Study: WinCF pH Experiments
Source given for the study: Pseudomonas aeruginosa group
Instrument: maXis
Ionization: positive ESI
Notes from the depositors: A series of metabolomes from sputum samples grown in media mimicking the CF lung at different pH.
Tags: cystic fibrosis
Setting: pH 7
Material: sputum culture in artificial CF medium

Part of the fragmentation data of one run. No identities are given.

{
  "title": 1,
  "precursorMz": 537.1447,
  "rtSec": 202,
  "productMz": [161.0284, 165.0170, 168.9470, 189.0314, 197.0458, 204.0722, 205.0177, 206.0216, 223.0282, 224.0293, 241.0385, 242.0439, 259.0480, 260.0465, 322.9714, 343.1135, 371.0806, 372.0882, 372.2240, 373.0890, 375.0699, 389.0956],
  "RelativeIntensity": [6, 4, 4, 4, 4, 4, 94, 14, 100, 15, 73, 13, 12, 4, 4, 4, 65, 16, 4, 5, 5, 8]
}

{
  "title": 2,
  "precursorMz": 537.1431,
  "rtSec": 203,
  "productMz": [72.0969, 136.0725, 185.8416, 186.9815, 205.0154, 205.0670, 206.0200, 211.1520, 223.0269, 240.9202, 241.0382, 242.0448, 243.0445, 259.0482, 355.0927, 371.0787, 372.0815, 373.0869, 374.0743, 389.0906, 432.2208, 474.8990],
  "RelativeIntensity": [7, 8, 7, 8, 95, 8, 19, 7, 96, 8, 100, 9, 7, 8, 8, 50, 14, 7, 7, 17, 8, 7]
}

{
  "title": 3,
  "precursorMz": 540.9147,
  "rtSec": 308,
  "productMz": [86.9447, 109.0020, 168.9909, 174.9630, 200.9584, 210.0671, 299.1049, 303.7952, 305.0195, 319.7393, 337.2656, 352.9484, 353.9655, 354.9435, 355.9565, 379.0327, 380.0361, 381.0291, 382.0342, 382.0910, 538.9139, 540.9166],
  "RelativeIntensity": [20, 16, 15, 17, 23, 42, 26, 16, 16, 18, 16, 82, 18, 55, 18, 78, 28, 100, 42, 19, 47, 50]
}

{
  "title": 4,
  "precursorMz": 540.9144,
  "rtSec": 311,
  "productMz": [153.0025, 181.1242, 182.0726, 200.9538, 202.9520, 210.0647, 211.0699, 213.1905, 352.9472, 353.9476, 354.9466, 355.9507, 356.9445, 379.0333, 380.0343, 381.0268, 381.0813, 382.0312, 444.9188, 460.9590, 538.9194, 540.9133],
  "RelativeIntensity": [25, 8, 10, 13, 18, 36, 10, 8, 56, 12, 59, 14, 8, 100, 14, 57, 15, 11, 12, 8, 12, 27]
}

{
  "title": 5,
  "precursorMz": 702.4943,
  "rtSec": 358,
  "productMz": [138.0505, 142.9376, 158.9150, 184.0732, 250.2652, 256.0308, 263.1342, 278.8661, 288.2895, 289.2929, 289.3306, 290.2932, 303.2268, 323.2473, 325.1537, 342.3291, 353.1752, 423.1844, 437.1979, 471.2799, 505.1206, 545.1539],
  "RelativeIntensity": [4, 6, 6, 5, 5, 5, 5, 5, 100, 33, 4, 5, 12, 4, 5, 5, 5, 5, 10, 5, 6, 5]
}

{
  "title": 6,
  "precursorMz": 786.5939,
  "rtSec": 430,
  "productMz": [164.9346, 181.0701, 184.0721, 185.9792, 217.1026, 227.2021, 250.2740, 262.9885, 263.2013, 282.7494, 312.8972, 322.2274, 344.3799, 380.8160, 385.2901, 421.2241, 426.8104, 444.2160, 495.3915, 545.3707, 633.2905, 786.5833],
  "RelativeIntensity": [6, 6, 100, 5, 6, 17, 7, 6, 6, 7, 5, 5, 6, 7, 7, 15, 6, 7, 5, 6, 6, 6]
}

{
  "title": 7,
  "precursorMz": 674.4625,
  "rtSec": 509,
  "productMz": [162.1181, 184.0724, 219.1701, 267.1215, 268.1307, 321.2426, 323.1837, 324.1872, 326.2005, 334.2412, 347.2549, 349.2675, 379.2429, 416.1855, 433.1841, 434.1838, 471.2387, 489.2461, 525.1854, 527.2986, 545.3077, 637.3063],
  "RelativeIntensity": [16, 37, 21, 100, 44, 14, 75, 27, 14, 15, 21, 23, 15, 21, 38, 19, 27, 52, 18, 40, 16, 19]
}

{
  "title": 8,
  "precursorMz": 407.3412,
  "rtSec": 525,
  "productMz": [82.8999, 93.0710, 108.0739, 109.1013, 117.9444, 150.1288, 151.1071, 152.1081, 182.0844, 184.0696, 190.0826, 194.1152, 214.2449, 223.1755, 239.1366, 264.2686, 281.1143, 289.2479, 322.3099, 333.2719, 405.3749, 407.3396],
  "RelativeIntensity": [9, 13, 10, 11, 8, 8, 10, 10, 10, 15, 10, 9, 9, 9, 8, 21, 9, 9, 8, 9, 9, 100]
}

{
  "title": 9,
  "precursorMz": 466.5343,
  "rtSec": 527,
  "productMz": [51.9638, 93.0654, 97.0656, 113.1033, 139.0473, 140.1488, 147.1023, 149.1199, 153.1299, 173.0957, 199.1173, 199.1523, 207.0272, 243.2800, 286.3178, 289.2888, 298.1599, 305.1302, 317.3123, 393.6903, 464.9449, 466.5343],
  "RelativeIntensity": [11, 9, 12, 9, 9, 12, 11, 11, 9, 11, 11, 10, 12, 11, 8, 9, 9, 11, 8, 9, 9, 100]
}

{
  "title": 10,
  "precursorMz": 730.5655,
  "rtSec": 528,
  "productMz": [85.1027, 97.1028, 126.0556, 133.0860, 135.1187, 136.1234, 140.0712, 155.0126, 184.0729, 184.1040, 221.1699, 256.9191, 260.1985, 265.1659, 328.2401, 343.3219, 503.3115, 504.2990, 587.5227, 631.5875, 713.5353, 730.5721],
  "RelativeIntensity": [5, 4, 4, 14, 5, 4, 4, 5, 100, 6, 5, 4, 4, 6, 4, 10, 4, 5, 4, 4, 8, 4]
}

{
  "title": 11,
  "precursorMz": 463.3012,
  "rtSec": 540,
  "productMz": [97.0997, 99.0772, 151.0727, 153.8438, 157.0657, 181.0568, 193.1193, 199.0577, 208.1323, 245.1558, 250.1421, 279.1644, 294.1841, 348.3577, 351.1804, 352.1815, 369.3403, 401.2707, 423.4374, 461.3571, 461.3931, 463.3003],
  "RelativeIntensity": [33, 34, 29, 26, 30, 29, 25, 31, 26, 27, 26, 33, 25, 27, 28, 24, 27, 28, 25, 49, 25, 100]
}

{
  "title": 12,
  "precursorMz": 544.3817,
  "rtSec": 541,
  "productMz": [105.0675, 130.0601, 147.1261, 161.0625, 163.0746, 179.0667, 189.0533, 191.1409, 197.0810, 207.0647, 208.1237, 209.1171, 218.1848, 223.1159, 225.0746, 226.0747, 264.1181, 292.1725, 319.1165, 322.2454, 435.2625, 541.3305],
  "RelativeIntensity": [14, 17, 19, 21, 19, 19, 28, 20, 55, 42, 14, 16, 14, 16, 100, 40, 20, 18, 15, 14, 15, 14]
}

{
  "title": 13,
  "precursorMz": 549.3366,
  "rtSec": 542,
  "productMz": [98.0805, 129.0531, 133.0678, 167.1040, 225.0753, 265.0644, 273.1029, 279.3303, 283.1606, 322.1619, 364.1932, 377.1895, 378.2209, 380.1994, 437.2142, 438.1410, 439.2169, 489.3179, 490.3242, 491.3260, 532.4795, 549.3393],
  "RelativeIntensity": [13, 14, 14, 14, 13, 20, 13, 14, 16, 19, 13, 17, 31, 13, 41, 17, 18, 29, 17, 14, 14, 100]
}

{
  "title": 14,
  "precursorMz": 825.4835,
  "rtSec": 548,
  "productMz": [104.1064, 124.9955, 146.9811, 184.0732, 266.9935, 283.9969, 285.0023, 305.9816, 306.9850, 307.9799, 540.4869, 547.2614, 628.6237, 646.6165, 666.4799, 725.5651, 726.5596, 769.4918, 815.6910, 822.6393, 823.6464, 825.4846],
  "RelativeIntensity": [17, 8, 9, 100, 8, 19, 9, 58, 18, 8, 9, 11, 11, 8, 11, 9, 9, 8, 9, 30, 20, 23]
}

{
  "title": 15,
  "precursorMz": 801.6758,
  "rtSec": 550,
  "productMz": [184.0728, 185.0773, 204.1402, 252.2676, 264.2697, 265.2729, 265.9893, 266.9916, 283.9986, 284.9964, 502.4974, 529.2438, 590.5856, 602.5857, 603.5969, 604.5958, 620.5970, 621.5966, 661.6096, 782.6488, 783.6516, 801.6846],
  "RelativeIntensity": [100, 7, 3, 10, 24, 5, 4, 4, 17, 3, 3, 4, 9, 17, 6, 7, 12, 8, 4, 5, 7, 4]
}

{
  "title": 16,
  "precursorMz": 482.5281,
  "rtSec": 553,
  "productMz": [99.0774, 111.1227, 118.0870, 121.0650, 168.1158, 176.1004, 184.0715, 202.1482, 207.0625, 221.1964, 226.2539, 226.2748, 230.2481, 239.1522, 245.1593, 254.2805, 258.2802, 275.2298, 277.2551, 326.2776, 480.5487, 482.5299],
  "RelativeIntensity": [15, 14, 13, 13, 12, 16, 13, 13, 12, 15, 15, 18, 12, 13, 13, 14, 19, 13, 13, 13, 23, 100]
}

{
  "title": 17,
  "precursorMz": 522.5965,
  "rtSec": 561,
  "productMz": [121.0084, 135.1167, 143.9779, 147.1243, 149.1202, 155.0079, 166.0965, 184.0720, 224.8841, 247.1654, 263.2316, 265.2738, 270.2836, 282.3166, 377.3772, 391.1631, 400.9898, 441.0732, 451.8929, 453.8304, 473.4498, 522.5970],
  "RelativeIntensity": [16, 11, 12, 14, 11, 12, 11, 14, 13, 14, 14, 12, 12, 12, 11, 12, 14, 12, 15, 12, 12, 100]
}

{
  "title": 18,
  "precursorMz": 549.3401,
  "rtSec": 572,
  "productMz": [133.0656, 139.0742, 151.1074, 167.0693, 179.0703, 185.0784, 186.0862, 207.0664, 225.0759, 226.0847, 241.1072, 251.2381, 307.1756, 333.2074, 377.1892, 411.3808, 437.2130, 438.2150, 439.2274, 489.3228, 546.3741, 549.3397],
  "RelativeIntensity": [14, 26, 13, 38, 17, 21, 15, 26, 38, 12, 12, 13, 14, 14, 26, 30, 17, 15, 21, 31, 19, 100]
}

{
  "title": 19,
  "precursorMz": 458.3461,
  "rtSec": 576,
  "productMz": [77.0379, 109.0635, 109.0823, 125.0566, 138.0592, 141.0527, 141.1217, 142.1200, 153.0532, 153.0751, 157.0495, 172.0764, 175.1513, 181.0479, 182.0547, 199.0602, 236.1084, 255.1198, 255.3050, 256.1378, 259.2458, 456.5029],
  "RelativeIntensity": [11, 45, 12, 16, 11, 32, 10, 10, 22, 12, 17, 10, 12, 100, 22, 16, 12, 10, 10, 10, 17, 15]
}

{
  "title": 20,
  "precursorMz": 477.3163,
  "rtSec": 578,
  "productMz": [121.0733, 124.0863, 125.0558, 133.0879, 148.9689, 149.0223, 153.0519, 154.0582, 164.0854, 171.0628, 171.0897, 184.0809, 193.0389, 197.0769, 228.2759, 238.1810, 245.2084, 323.3271, 335.0481, 365.1962, 365.3509, 477.3156],
  "RelativeIntensity": [12, 18, 12, 15, 12, 11, 29, 12, 11, 15, 13, 11, 11, 11, 12, 12, 13, 13, 11, 15, 11, 100]
}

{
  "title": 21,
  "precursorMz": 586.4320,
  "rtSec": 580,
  "productMz": [118.0828, 137.0504, 144.0634, 153.0488, 155.0843, 163.0737, 170.0441, 181.0492, 181.0893, 182.0495, 189.1131, 192.1127, 209.0786, 209.1089, 235.0612, 248.2129, 253.0705, 253.1098, 294.2938, 309.1276, 327.1423, 451.1401],
  "RelativeIntensity": [14, 14, 13, 25, 15, 31, 12, 23, 14, 14, 14, 18, 38, 12, 37, 12, 100, 13, 13, 14, 16, 12]
}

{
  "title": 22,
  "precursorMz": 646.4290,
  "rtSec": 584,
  "productMz": [123.1179, 195.1109, 205.0839, 223.0971, 241.1074, 259.2022, 262.1469, 262.2579, 280.1515, 283.1139, 293.0538, 305.1336, 306.1797, 478.3662, 568.4130, 584.4003, 586.4072, 643.2931, 644.2940, 644.4114, 644.5400, 646.4287],
  "RelativeIntensity": [27, 15, 26, 48, 25, 14, 26, 14, 21, 26, 15, 18, 16, 14, 15, 21, 59, 78, 79, 42, 15, 100]
}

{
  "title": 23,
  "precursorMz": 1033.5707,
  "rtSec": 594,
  "productMz": [336.1805, 391.2864, 395.3554, 411.3444, 413.2672, 414.2707, 415.2732, 419.3344, 566.2475, 572.3916, 621.3120, 622.3163, 623.3162, 638.3417, 641.6097, 643.2933, 643.7247, 644.2983, 644.3532, 645.3015, 661.2976, 666.3583],
  "RelativeIntensity": [3, 2, 2, 3, 100, 23, 4, 2, 3, 3, 22, 16, 4, 3, 2, 75, 3, 30, 3, 9, 3, 3]
}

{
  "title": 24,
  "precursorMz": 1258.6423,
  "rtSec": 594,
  "productMz": [170.0912, 204.0865, 272.1492, 353.3367, 366.1438, 375.3103, 462.0787, 524.5015, 566.1748, 610.6242, 620.1413, 621.3113, 622.3168, 638.3326, 639.3257, 639.4867, 643.2855, 652.4505, 690.5128, 718.7306, 756.5461, 782.5872],
  "RelativeIntensity": [9, 9, 8, 9, 9, 8, 9, 8, 12, 9, 10, 100, 26, 17, 9, 9, 19, 9, 11, 11, 9, 15]
}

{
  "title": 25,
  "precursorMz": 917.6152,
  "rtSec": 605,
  "productMz": [201.1326, 219.1685, 227.1974, 415.1762, 416.1751, 466.5392, 471.2401, 527.3012, 528.3072, 581.2391, 582.2421, 583.2362, 583.3066, 583.3539, 619.2902, 637.3038, 638.3108, 639.3011, 675.3521, 693.3662, 731.4200, 749.4338],
  "RelativeIntensity": [18, 19, 19, 97, 19, 18, 68, 100, 38, 48, 22, 19, 19, 22, 40, 74, 21, 18, 41, 45, 22, 22]
}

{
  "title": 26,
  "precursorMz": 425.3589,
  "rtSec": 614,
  "productMz": [97.0607, 107.0535, 123.0768, 123.1143, 153.1644, 197.1014, 197.1851, 198.2231, 226.2629, 254.2858, 267.1317, 273.9716, 274.0934, 283.2083, 324.3370, 327.2720, 331.3338, 338.3649, 348.3244, 389.3088, 422.4001, 425.3589],
  "RelativeIntensity": [10, 9, 10, 19, 13, 11, 9, 13, 9, 10, 9, 10, 10, 10, 18, 9, 11, 10, 12, 10, 10, 100]
}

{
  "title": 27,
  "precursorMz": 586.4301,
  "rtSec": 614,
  "productMz": [139.0708, 147.0420, 149.0592, 163.0737, 169.0844, 181.0509, 191.0754, 193.0486, 193.1197, 207.0641, 209.0818, 211.0579, 213.0755, 225.0761, 235.0582, 249.1110, 253.0716, 254.0756, 269.1381, 285.1347, 309.1331, 397.2570],
  "RelativeIntensity": [14, 12, 15, 26, 18, 56, 12, 14, 16, 22, 29, 29, 100, 31, 23, 13, 57, 20, 34, 22, 19, 14]
}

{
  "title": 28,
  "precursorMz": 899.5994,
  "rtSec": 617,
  "productMz": [124.0887, 159.0426, 176.0421, 184.0715, 219.1735, 219.2050, 220.1723, 241.1326, 253.0524, 267.0156, 285.0070, 286.3061, 341.2946, 378.1985, 397.2869, 478.3871, 494.5583, 603.5052, 603.5525, 713.4560, 734.5742, 899.6028],
  "RelativeIntensity": [8, 9, 7, 13, 37, 8, 19, 9, 8, 7, 8, 7, 8, 8, 8, 8, 13, 7, 13, 8, 8, 100]
}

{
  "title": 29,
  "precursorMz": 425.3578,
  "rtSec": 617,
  "productMz": [101.0718, 106.0663, 111.0764, 118.0869, 130.0692, 136.1208, 161.1175, 167.1401, 175.1465, 184.0758, 184.2053, 190.0296, 217.1965, 225.1336, 240.1674, 255.2930, 273.0900, 346.3676, 352.1256, 408.4597, 423.4048, 425.3606],
  "RelativeIntensity": [7, 8, 7, 8, 9, 7, 7, 7, 7, 7, 7, 8, 10, 7, 7, 8, 6, 7, 7, 8, 8, 100]
}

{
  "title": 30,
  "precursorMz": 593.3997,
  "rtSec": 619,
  "productMz": [93.0665, 124.0467, 143.1033, 150.0630, 184.0716, 193.0479, 195.0659, 213.0773, 214.0787, 264.2738, 287.1536, 340.3674, 363.1815, 381.2743, 421.0645, 421.2530, 479.2706, 480.2571, 533.3814, 591.3840, 591.5928, 593.4020],
  "RelativeIntensity": [13, 8, 10, 12, 9, 9, 14, 33, 13, 13, 8, 9, 8, 8, 8, 8, 13, 19, 14, 31, 8, 100]
}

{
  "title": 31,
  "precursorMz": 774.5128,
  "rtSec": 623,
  "productMz": [86.0968, 124.9975, 184.0735, 185.0763, 190.1017, 264.2656, 265.2659, 289.1599, 295.1181, 334.1647, 335.1641, 352.1803, 353.1730, 466.5367, 495.5631, 517.3469, 629.5504, 714.4882, 724.4817, 772.5043, 772.5468, 774.5126],
  "RelativeIntensity": [5, 5, 100, 12, 4, 9, 4, 4, 15, 5, 6, 4, 5, 5, 5, 4, 5, 6, 4, 12, 12, 47]
}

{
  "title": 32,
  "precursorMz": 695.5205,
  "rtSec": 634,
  "productMz": [133.9384, 200.0680, 201.1259, 251.0869, 252.0959, 256.1343, 268.1953, 274.1445, 284.1326, 292.1558, 302.1357, 320.1495, 320.2065, 321.1547, 322.1537, 338.1655, 340.1630, 376.2102, 377.2164, 394.2278, 632.4430, 634.4437],
  "RelativeIntensity": [6, 6, 8, 9, 8, 22, 7, 15, 6, 15, 22, 100, 11, 21, 8, 9, 6, 21, 6, 8, 8, 6]
}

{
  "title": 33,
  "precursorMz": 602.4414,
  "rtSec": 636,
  "productMz": [89.0632, 120.0831, 177.0884, 179.0465, 179.0719, 191.0896, 207.0657, 225.0763, 227.0865, 265.1228, 281.1406, 282.1415, 299.1503, 337.2066, 411.2757, 489.3160, 490.3143, 491.3208, 493.2778, 545.3972, 600.4197, 602.4405],
  "RelativeIntensity": [15, 14, 14, 22, 29, 15, 59, 100, 18, 21, 19, 21, 21, 14, 17, 21, 29, 14, 19, 22, 17, 97]
}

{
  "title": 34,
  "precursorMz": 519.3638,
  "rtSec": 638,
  "productMz": [120.0777, 124.0929, 135.1114, 155.1036, 161.1753, 166.0878, 183.0503, 191.1902, 270.3108, 295.1168, 346.2784, 390.2572, 407.2405, 408.2389, 409.2394, 435.3492, 438.9484, 471.4153, 474.3646, 500.4167, 517.4279, 519.3644],
  "RelativeIntensity": [3, 2, 3, 4, 2, 4, 4, 2, 4, 5, 2, 2, 28, 3, 2, 2, 2, 3, 2, 2, 2, 100]
}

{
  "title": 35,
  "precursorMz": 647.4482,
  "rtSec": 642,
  "productMz": [86.0940, 101.0760, 102.0617, 124.0867, 181.0535, 199.8683, 253.0713, 258.1280, 264.2692, 264.3082, 265.2694, 282.2742, 312.7187, 363.1783, 368.3948, 386.3844, 423.1915, 424.2034, 425.1909, 536.3273, 645.4675, 647.4507],
  "RelativeIntensity": [9, 9, 9, 11, 11, 9, 9, 9, 26, 19, 9, 11, 9, 9, 10, 10, 10, 10, 9, 10, 9, 100]
}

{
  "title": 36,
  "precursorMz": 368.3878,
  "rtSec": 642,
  "productMz": [82.0732, 88.0715, 100.0772, 107.0000, 107.0823, 116.1072, 144.1357, 151.1097, 184.0768, 191.1084, 200.2113, 213.1129, 239.1277, 282.2590, 282.3140, 284.2898, 297.2681, 326.3377, 340.3093, 354.3455, 366.3155, 368.3875],
  "RelativeIntensity": [21, 19, 19, 21, 16, 20, 31, 18, 20, 24, 18, 28, 19, 20, 19, 20, 20, 16, 16, 20, 19, 100]
}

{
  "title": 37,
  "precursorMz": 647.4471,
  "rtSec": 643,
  "productMz": [89.0553, 124.0820, 147.1212, 152.1178, 165.0265, 207.1211, 227.1962, 253.0649, 264.2671, 282.2736, 298.2999, 311.0784, 316.2748, 395.7706, 423.1966, 424.2026, 425.2021, 487.3500, 535.3170, 536.3290, 645.4914, 647.4478],
  "RelativeIntensity": [17, 15, 8, 7, 8, 7, 8, 16, 33, 11, 7, 10, 7, 7, 14, 9, 8, 7, 21, 16, 11, 100]
}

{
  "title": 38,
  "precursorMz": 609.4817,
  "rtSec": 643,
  "productMz": [95.0877, 121.0623, 132.1016, 170.0929, 174.1276, 177.1262, 184.0730, 202.1217, 204.1374, 205.1418, 248.1233, 249.1404, 266.1374, 276.1221, 277.1248, 294.1285, 327.3251, 350.1947, 398.3730, 607.4357, 607.4861, 609.4753],
  "RelativeIntensity": [9, 15, 9, 9, 28, 10, 16, 26, 78, 19, 10, 9, 9, 100, 33, 18, 10, 10, 11, 9, 10, 12]
}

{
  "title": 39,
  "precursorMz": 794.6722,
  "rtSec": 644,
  "productMz": [80.0702, 129.0884, 130.1177, 132.1189, 184.1017, 227.2342, 439.2715, 495.3389, 551.4122, 552.4228, 607.4849, 608.4833, 609.4824, 651.6373, 652.6431, 653.6451, 654.6433, 663.5583, 664.5521, 665.5726, 791.5974, 792.9343],
  "RelativeIntensity": [15, 16, 31, 53, 66, 18, 24, 32, 55, 20, 63, 23, 16, 47, 29, 54, 20, 100, 56, 14, 17, 14]
}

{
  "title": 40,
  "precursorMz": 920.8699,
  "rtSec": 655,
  "productMz": [101.0878, 137.1509, 257.1771, 258.1891, 259.1307, 260.2038, 261.1253, 424.5074, 487.3440, 511.4115, 552.4149, 592.5889, 607.4855, 663.5599, 664.5632, 665.5551, 686.5411, 738.6486, 781.6843, 782.6831, 784.6956, 918.7538],
  "RelativeIntensity": [18, 26, 34, 15, 18, 24, 15, 15, 16, 16, 17, 15, 45, 100, 48, 33, 17, 16, 24, 20, 17, 15]
}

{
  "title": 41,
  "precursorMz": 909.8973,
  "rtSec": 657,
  "productMz": [124.1256, 125.1260, 227.2769, 229.1932, 243.2061, 245.2250, 247.2437, 248.2478, 249.2175, 249.2514, 251.2364, 251.2757, 310.3286, 433.7752, 466.6813, 603.6760, 663.6667, 686.6553, 906.8458, 907.8477, 907.8980, 908.0549],
  "RelativeIntensity": [29, 8, 5, 5, 9, 7, 100, 15, 7, 5, 7, 6, 5, 4, 5, 5, 5, 5, 6, 6, 5, 5]
}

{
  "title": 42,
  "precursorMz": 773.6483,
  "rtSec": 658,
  "productMz": [109.0906, 110.0885, 111.0839, 111.1065, 125.0246, 147.0075, 148.0840, 184.1012, 185.1038, 355.1218, 393.4637, 415.2847, 551.4215, 553.4348, 607.4833, 608.4932, 628.6168, 629.6411, 663.5507, 664.5524, 761.7083, 773.6467],
  "RelativeIntensity": [42, 20, 16, 33, 9, 8, 8, 100, 11, 14, 8, 8, 22, 7, 10, 11, 10, 14, 15, 12, 9, 8]
}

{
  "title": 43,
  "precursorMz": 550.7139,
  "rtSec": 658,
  "productMz": [82.0733, 101.0897, 109.0666, 110.9997, 123.1291, 124.1393, 175.9248, 181.2166, 254.2829, 264.3104, 266.3226, 282.3174, 302.3332, 307.3452, 323.3393, 352.3752, 471.4786, 474.4660, 489.0173, 513.5130, 539.7244, 550.7114],
  "RelativeIntensity": [10, 9, 8, 12, 8, 9, 11, 8, 19, 10, 15, 12, 9, 8, 8, 10, 17, 8, 8, 9, 9, 100]
}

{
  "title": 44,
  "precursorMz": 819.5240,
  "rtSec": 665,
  "productMz": [184.0730, 185.0794, 186.0816, 233.1205, 320.1552, 323.1119, 325.1192, 379.1808, 397.1902, 494.5670, 495.5667, 511.2438, 611.2885, 647.3637, 675.6244, 761.5793, 797.8235, 816.5609, 816.8194, 817.5601, 817.6852, 819.5269],
  "RelativeIntensity": [100, 18, 7, 3, 3, 7, 7, 5, 3, 4, 4, 4, 3, 3, 4, 4, 4, 11, 4, 8, 4, 39]
}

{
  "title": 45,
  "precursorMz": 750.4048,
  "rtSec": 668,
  "productMz": [133.0840, 151.1466, 184.0741, 252.7972, 264.2645, 323.1140, 327.3408, 387.2842, 492.4072, 494.5685, 506.4626, 510.5589, 679.5189, 709.3788, 710.3816, 711.3807, 712.3865, 746.8439, 747.8533, 748.5292, 748.5870, 748.8406],
  "RelativeIntensity": [8, 7, 54, 6, 8, 8, 6, 7, 8, 10, 6, 8, 6, 100, 33, 49, 13, 11, 10, 16, 8, 6]
}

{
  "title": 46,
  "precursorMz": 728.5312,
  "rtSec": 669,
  "productMz": [123.0900, 184.0718, 200.0903, 233.0791, 235.0960, 241.0682, 251.0888, 255.0853, 279.0840, 297.0939, 312.2197, 322.1961, 336.1392, 350.1929, 353.1606, 392.2243, 409.2195, 666.5159, 673.4584, 685.4354, 686.4396, 725.7693],
  "RelativeIntensity": [15, 75, 18, 19, 35, 14, 22, 15, 100, 60, 17, 19, 17, 15, 63, 18, 24, 21, 17, 33, 31, 19]
}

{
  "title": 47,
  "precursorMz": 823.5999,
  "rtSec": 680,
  "productMz": [184.0733, 247.2505, 252.2712, 264.2667, 282.2730, 286.3104, 332.1461, 334.1601, 350.1540, 352.1738, 356.1479, 374.1597, 384.3863, 392.1682, 393.2162, 448.2296, 464.2965, 464.3268, 618.6349, 630.6168, 632.6319, 648.6232],
  "RelativeIntensity": [45, 27, 39, 100, 27, 25, 19, 67, 24, 45, 25, 44, 26, 25, 20, 32, 21, 19, 28, 100, 24, 21]
}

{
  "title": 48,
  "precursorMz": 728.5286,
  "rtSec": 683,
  "productMz": [101.0685, 184.0732, 233.0785, 239.0874, 251.0887, 262.0806, 264.2679, 279.0890, 280.0873, 289.1397, 294.1343, 295.1326, 297.0947, 353.1567, 465.2841, 520.5065, 532.5101, 533.5072, 550.5178, 551.5239, 685.4380, 686.4347],
  "RelativeIntensity": [38, 100, 16, 43, 15, 19, 79, 71, 19, 21, 51, 20, 80, 16, 17, 17, 38, 16, 16, 31, 20, 30]
}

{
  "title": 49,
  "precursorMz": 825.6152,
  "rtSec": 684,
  "productMz": [184.0718, 247.2446, 252.2659, 264.2682, 265.2695, 282.2787, 334.1659, 335.1673, 352.1703, 366.3679, 374.1584, 384.3847, 392.1757, 618.6211, 619.6226, 630.6174, 631.6197, 632.6301, 648.6279, 649.6334, 810.6799, 811.6874],
  "RelativeIntensity": [11, 10, 16, 100, 26, 9, 23, 7, 16, 8, 14, 25, 7, 15, 14, 82, 33, 20, 52, 22, 29, 12]
}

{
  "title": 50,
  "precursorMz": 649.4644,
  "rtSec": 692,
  "productMz": [139.0708, 167.0737, 185.0846, 195.0633, 208.8819, 213.0747, 214.0778, 264.2655, 281.1781, 287.1493, 423.2000, 477.3219, 535.3284, 536.3328, 537.3439, 575.7110, 589.4437, 591.4566, 646.6464, 647.4509, 647.5558, 649.4631],
  "RelativeIntensity": [6, 6, 8, 8, 7, 20, 7, 13, 6, 6, 8, 6, 21, 17, 17, 7, 19, 7, 7, 100, 8, 88]
}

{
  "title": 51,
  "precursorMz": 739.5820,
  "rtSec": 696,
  "productMz": [184.0728, 185.0762, 205.0843, 223.0949, 233.0825, 251.0911, 252.0922, 262.1446, 269.1021, 270.1046, 272.1310, 288.1230, 290.1394, 306.1347, 308.1472, 309.1529, 324.1470, 326.1615, 381.2285, 438.2825, 599.5077, 603.5367],
  "RelativeIntensity": [46, 18, 14, 8, 15, 89, 14, 9, 100, 20, 8, 10, 10, 8, 71, 16, 8, 14, 17, 7, 7, 9]
}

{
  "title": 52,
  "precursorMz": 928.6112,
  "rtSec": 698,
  "productMz": [100.0493, 111.0954, 116.0758, 123.1208, 129.0895, 184.0705, 184.1164, 207.1210, 269.1038, 283.2648, 311.3068, 321.9782, 333.2176, 353.1562, 390.1856, 420.1556, 494.5660, 536.6239, 712.5276, 848.6279, 925.6445, 928.6147],
  "RelativeIntensity": [15, 18, 16, 19, 16, 29, 15, 19, 16, 17, 18, 15, 19, 15, 38, 15, 17, 21, 17, 19, 25, 100]
}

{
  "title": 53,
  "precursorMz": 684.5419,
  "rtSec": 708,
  "productMz": [140.0763, 163.1127, 164.0101, 192.1436, 207.0655, 225.0767, 225.1288, 226.0797, 227.0853, 233.1203, 237.1433, 243.0835, 265.2764, 267.0870, 283.2861, 292.2318, 298.3187, 355.2124, 357.2224, 389.3256, 467.3352, 681.5831],
  "RelativeIntensity": [9, 8, 9, 8, 42, 100, 8, 11, 8, 7, 8, 26, 14, 8, 8, 9, 8, 18, 8, 8, 14, 11]
}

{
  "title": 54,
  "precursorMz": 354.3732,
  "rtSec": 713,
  "productMz": [95.0864, 96.0806, 97.0640, 107.0877, 112.1166, 125.0857, 126.0927, 135.1193, 140.1424, 152.1384, 171.1049, 179.0841, 205.1533, 253.1173, 256.1338, 261.1497, 267.2043, 272.1531, 284.2963, 336.3617, 350.3025, 354.3739],
  "RelativeIntensity": [14, 17, 14, 14, 21, 14, 13, 13, 16, 16, 18, 15, 18, 14, 14, 17, 13, 19, 18, 15, 14, 100]
}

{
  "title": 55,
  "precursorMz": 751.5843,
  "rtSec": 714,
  "productMz": [133.0910, 149.0960, 184.0723, 200.1527, 228.1382, 247.2010, 251.0913, 256.1316, 274.1476, 284.1292, 292.1526, 302.1364, 320.1510, 321.1554, 322.1535, 338.1578, 432.2696, 450.2815, 688.4858, 748.5213, 749.5334, 749.5490],
  "RelativeIntensity": [5, 4, 11, 4, 7, 4, 5, 11, 6, 5, 5, 10, 100, 23, 4, 20, 5, 7, 5, 9, 5, 9]
}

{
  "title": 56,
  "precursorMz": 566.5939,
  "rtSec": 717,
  "productMz": [123.1039, 124.0962, 153.1416, 203.8177, 236.2522, 252.2886, 254.2659, 254.3007, 264.2878, 265.2908, 266.2947, 282.3012, 283.3016, 284.3154, 292.3227, 310.3365, 521.6180, 522.6011, 523.6058, 548.5825, 549.5781, 564.5795],
  "RelativeIntensity": [3, 3, 3, 3, 5, 13, 3, 4, 100, 34, 6, 21, 4, 8, 3, 3, 4, 7, 3, 7, 3, 5]
}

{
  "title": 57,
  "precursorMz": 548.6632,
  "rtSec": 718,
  "productMz": [77.0503, 96.1161, 101.0928, 102.0985, 124.1113, 137.1206, 149.0877, 181.1592, 181.2288, 227.1786, 235.2923, 237.2511, 264.3277, 265.3279, 282.3354, 334.2404, 406.4394, 408.2409, 468.5494, 518.6014, 546.7112, 548.6606],
  "RelativeIntensity": [14, 13, 16, 13, 14, 15, 14, 14, 14, 14, 16, 15, 100, 30, 21, 14, 15, 14, 14, 15, 19, 21]
}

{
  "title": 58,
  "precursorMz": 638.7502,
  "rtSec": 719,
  "productMz": [95.1227, 135.1482, 190.1535, 214.8639, 225.1258, 250.3080, 264.3271, 265.3301, 282.3420, 283.3430, 286.2640, 347.2417, 356.4252, 494.6675, 588.7427, 600.7424, 602.7179, 618.7545, 619.7493, 620.7385, 621.7433, 635.6310],
  "RelativeIntensity": [4, 7, 5, 4, 17, 12, 100, 17, 21, 13, 4, 4, 7, 4, 5, 4, 6, 11, 5, 7, 5, 6]
}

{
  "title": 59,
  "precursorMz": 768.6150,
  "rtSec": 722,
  "productMz": [113.0888, 132.1098, 133.1079, 146.9938, 148.0168, 164.1700, 196.0213, 226.1055, 264.1552, 266.1622, 341.3294, 416.2614, 494.5969, 534.0305, 577.5627, 623.5615, 627.5784, 628.5892, 629.5934, 666.5797, 766.6364, 766.7373],
  "RelativeIntensity": [18, 15, 15, 24, 15, 17, 18, 15, 18, 16, 25, 15, 19, 15, 18, 15, 33, 40, 22, 15, 100, 20]
}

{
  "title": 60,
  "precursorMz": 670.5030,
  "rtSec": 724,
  "productMz": [95.0863, 101.0747, 177.0864, 188.1145, 232.1502, 235.1736, 271.1339, 277.1255, 282.2887, 286.3102, 311.3048, 312.2630, 321.9298, 371.3700, 446.2565, 455.4204, 475.5506, 558.3798, 559.3777, 630.5860, 667.4012, 670.5048],
  "RelativeIntensity": [8, 7, 17, 11, 7, 9, 7, 8, 7, 7, 7, 7, 7, 7, 10, 8, 7, 35, 8, 6, 8, 100]
}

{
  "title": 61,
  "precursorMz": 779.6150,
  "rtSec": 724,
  "productMz": [86.0943, 89.1083, 132.1035, 146.9804, 184.0735, 246.1437, 274.1507, 276.1257, 294.1303, 320.1499, 321.1452, 450.2935, 494.5653, 577.5173, 597.4840, 599.4997, 600.5168, 637.5608, 721.4780, 722.4847, 723.4946, 779.6208],
  "RelativeIntensity": [13, 13, 31, 31, 100, 13, 17, 14, 15, 16, 22, 14, 21, 24, 25, 28, 16, 13, 36, 13, 25, 15]
}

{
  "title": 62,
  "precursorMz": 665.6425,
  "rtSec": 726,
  "productMz": [94.0733, 121.0804, 174.1522, 177.1532, 178.1572, 202.1508, 204.1692, 205.1737, 232.1743, 250.1749, 264.3087, 276.1638, 277.1651, 294.1777, 295.1835, 333.2487, 355.2438, 552.4575, 603.6536, 616.6865, 662.5676, 663.5648],
  "RelativeIntensity": [8, 18, 12, 10, 7, 19, 53, 7, 10, 11, 10, 100, 28, 26, 7, 7, 8, 7, 7, 8, 12, 13]
}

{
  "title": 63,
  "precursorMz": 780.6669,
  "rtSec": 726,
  "productMz": [111.1348, 124.1049, 147.0041, 184.0990, 217.9825, 320.1960, 388.3467, 494.6026, 500.4028, 575.5106, 576.5169, 577.6030, 578.6245, 599.5861, 600.5938, 601.5922, 721.5754, 723.5992, 724.5974, 777.6747, 777.7330, 780.6650],
  "RelativeIntensity": [10, 7, 28, 100, 7, 9, 7, 8, 7, 11, 9, 8, 8, 20, 11, 12, 23, 14, 13, 8, 7, 19]
}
